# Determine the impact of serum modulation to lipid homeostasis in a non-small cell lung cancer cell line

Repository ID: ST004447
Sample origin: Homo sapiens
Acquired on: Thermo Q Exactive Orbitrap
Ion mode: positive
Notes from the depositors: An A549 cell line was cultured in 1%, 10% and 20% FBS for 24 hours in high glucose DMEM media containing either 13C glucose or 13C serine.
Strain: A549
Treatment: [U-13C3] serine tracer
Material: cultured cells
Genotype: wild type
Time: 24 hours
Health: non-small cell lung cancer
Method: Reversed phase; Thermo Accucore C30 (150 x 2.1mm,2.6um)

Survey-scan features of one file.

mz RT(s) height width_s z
225.043 3 1.0e5 40 -
223.063 5 1.8e5 42 -
645.272 6 4.1e5 2 1
519.241 6 1.8e5 2 -
389.251 6 1.4e5 2 -
661.245 6 1.1e5 2 -
387.235 6 9.3e4 4 -
821.376 6 9.1e4 2 -
226.951 8 1.3e5 42 -
817.425 99 3.4e5 16 1
642.322 100 1.6e5 13 1
622.306 101 4.9e5 14 1
436.253 103 9.4e4 14 -
442.337 104 3.7e5 12 1
440.321 104 2.7e5 20 1
362.217 104 1.7e5 16 1
480.157 104 9.2e4 27 -
554.176 104 1.4e5 30 1
452.248 104 1.0e5 13 -
500.379 105 5.2e5 11 1
498.363 105 2.8e5 13 1
556.405 105 2.5e5 11 1
378.212 105 2.1e5 16 1
484.348 105 1.4e5 22 -
454.337 105 1.2e5 29 -
355.069 106 1.2e5 30 -
399.250 106 8.8e4 26 -
558.421 107 7.3e5 16 1
614.447 107 2.3e5 13 1
542.390 107 8.5e4 19 -
630.328 107 8.5e4 16 -
616.462 107 6.5e5 13 1
674.504 107 4.4e5 16 1
672.488 107 1.7e5 16 1
528.374 107 1.2e5 22 1
341.108 109 1.6e5 24 -
297.082 109 1.9e5 25 -
267.171 109 1.3e5 31 -
283.069 109 1.1e5 24 -
338.341 110 1.0e5 23 -
322.077 110 9.8e4 28 -
299.061 111 1.5e5 27 -
389.111 111 1.3e5 28 -
285.184 111 8.6e4 25 -
594.160 112 1.1e5 15 1
225.043 112 1.0e5 26 -
379.237 112 9.9e4 26 -
371.101 112 2.1e5 30 -
848.629 112 1.2e5 24 -
338.253 113 1.9e5 22 1
261.087 113 1.3e5 39 -
730.530 113 1.1e5 18 -
732.546 113 3.5e5 18 1
396.295 113 2.6e5 26 1
223.063 114 2.2e5 26 -
572.398 114 1.0e5 20 -
646.473 114 9.8e4 21 1
616.427 114 8.5e4 21 1
790.588 115 2.3e5 19 -
271.169 115 1.2e5 29 -
514.395 115 1.2e5 24 -
602.447 116 1.2e5 24 1
791.591 117 9.2e4 21 1
470.368 117 8.9e4 26 1
343.295 118 8.9e4 22 -
383.115 120 1.3e5 15 -
462.352 122 8.6e4 22 -
243.182 124 1.0e5 7 -
239.127 124 9.9e4 4 -
203.052 124 3.1e5 22 -
301.140 125 1.4e5 30 -
646.275 125 9.3e4 8 -
389.250 125 1.3e5 18 -
298.096 125 1.2e5 11 -
271.115 126 2.5e5 25 -
241.154 126 8.8e4 10 -
645.272 127 3.0e5 18 -
411.093 127 1.3e5 32 -
267.145 127 1.3e5 13 -
233.157 127 1.7e5 24 -
343.136 127 1.4e5 14 -
256.175 127 8.7e4 11 -
519.241 128 1.7e5 19 -
305.156 128 1.4e5 14 -
261.130 128 2.8e5 17 -
261.011 129 1.1e5 17 -
217.104 130 5.3e5 22 -
591.224 130 1.4e5 35 -
441.172 130 1.0e5 11 -
237.148 130 9.4e4 11 -
242.099 130 2.6e5 18 -
205.068 130 2.5e5 21 -
353.120 130 1.2e5 15 -
379.136 130 1.1e5 16 -
265.104 131 3.6e5 19 -
260.149 131 3.4e5 25 -
395.167 131 3.4e5 21 -
291.120 131 2.6e5 19 -
314.159 131 1.9e5 22 -
234.133 131 1.7e5 26 -
239.149 131 1.6e5 24 -
355.136 131 1.6e5 20 -
221.018 131 1.5e5 16 -
293.099 131 1.4e5 15 -
296.118 131 1.4e5 15 -
349.125 131 1.3e5 15 -
387.235 131 1.2e5 16 -
281.106 131 1.0e5 10 -
260.114 131 1.0e5 11 -
241.106 131 8.9e4 9 -
220.118 131 3.9e5 24 -
346.186 131 3.4e5 28 -
381.151 131 2.9e5 20 -
323.110 131 1.6e5 19 -
411.162 131 1.4e5 16 -
419.167 131 1.1e5 8 -
251.089 131 1.0e5 11 -
237.112 131 1.0e5 10 -
330.154 131 9.5e4 15 -
481.204 131 8.5e4 8 -
335.146 132 3.9e5 21 -
239.127 132 2.2e5 9 -
418.206 132 1.2e5 13 -
225.109 132 1.0e5 12 -
356.176 132 9.3e4 4 -
267.120 132 6.6e5 21 -
253.104 132 4.5e5 20 -
248.149 132 3.1e5 27 -
269.099 132 2.5e5 18 -
311.110 132 2.2e5 18 -
367.136 132 2.0e5 18 -
391.172 132 1.9e5 21 -
244.154 132 1.8e5 24 -
215.125 132 1.8e5 21 -
306.154 132 1.8e5 25 -
324.149 132 1.4e5 22 -
347.146 132 1.2e5 15 -
361.162 132 1.2e5 16 -
444.222 132 9.5e4 11 -
309.130 133 7.5e5 19 -
297.130 133 6.8e5 19 -
332.206 133 6.8e5 30 1
311.089 133 5.4e5 22 -
283.115 133 5.2e5 18 -
343.172 133 4.7e5 21 -
262.164 133 4.6e5 28 -
313.162 133 4.3e5 20 -
327.141 133 4.3e5 20 -
269.136 133 4.3e5 18 -
292.175 133 4.2e5 25 -
351.141 133 4.1e5 20 -
277.104 133 4.1e5 18 -
360.201 133 4.0e5 28 -
390.212 133 4.0e5 29 -
332.170 133 3.2e5 23 -
337.125 133 3.1e5 19 -
281.099 133 3.0e5 18 -
386.217 133 2.6e5 29 -
307.115 133 2.6e5 17 -
276.144 133 2.4e5 24 -
278.159 133 2.4e5 24 -
377.157 133 2.4e5 19 -
285.130 133 2.4e5 19 -
407.167 133 2.2e5 19 -
281.095 133 1.9e5 19 -
413.178 133 1.6e5 22 -
319.151 133 1.6e5 17 -
318.154 133 1.6e5 25 -
255.120 133 1.5e5 16 -
362.181 133 1.5e5 28 -
245.138 133 1.5e5 26 -
213.112 133 1.4e5 27 -
451.193 133 1.4e5 22 -
338.165 133 1.4e5 15 -
223.094 133 1.4e5 13 -
247.173 133 1.4e5 19 -
354.160 133 1.4e5 17 -
428.227 133 1.3e5 11 -
437.178 133 1.3e5 15 -
293.078 133 1.3e5 22 -
371.167 133 1.3e5 21 -
300.201 133 1.3e5 14 -
281.078 133 1.3e5 21 -
357.151 133 1.2e5 14 -
264.144 133 1.2e5 21 -
348.165 133 1.1e5 10 -
231.122 133 1.1e5 19 -
370.192 133 1.1e5 17 -
509.235 133 1.1e5 18 -
400.202 133 1.1e5 13 -
319.115 133 1.1e5 13 -
553.262 133 9.9e4 5 -
340.123 133 8.9e4 5 -
272.149 134 5.4e5 23 -
316.175 134 5.0e5 26 -
330.191 134 4.1e5 28 -
369.151 134 2.5e5 22 -
267.131 134 1.9e5 20 -
415.230 134 1.8e5 24 -
258.132 134 9.9e4 13 -
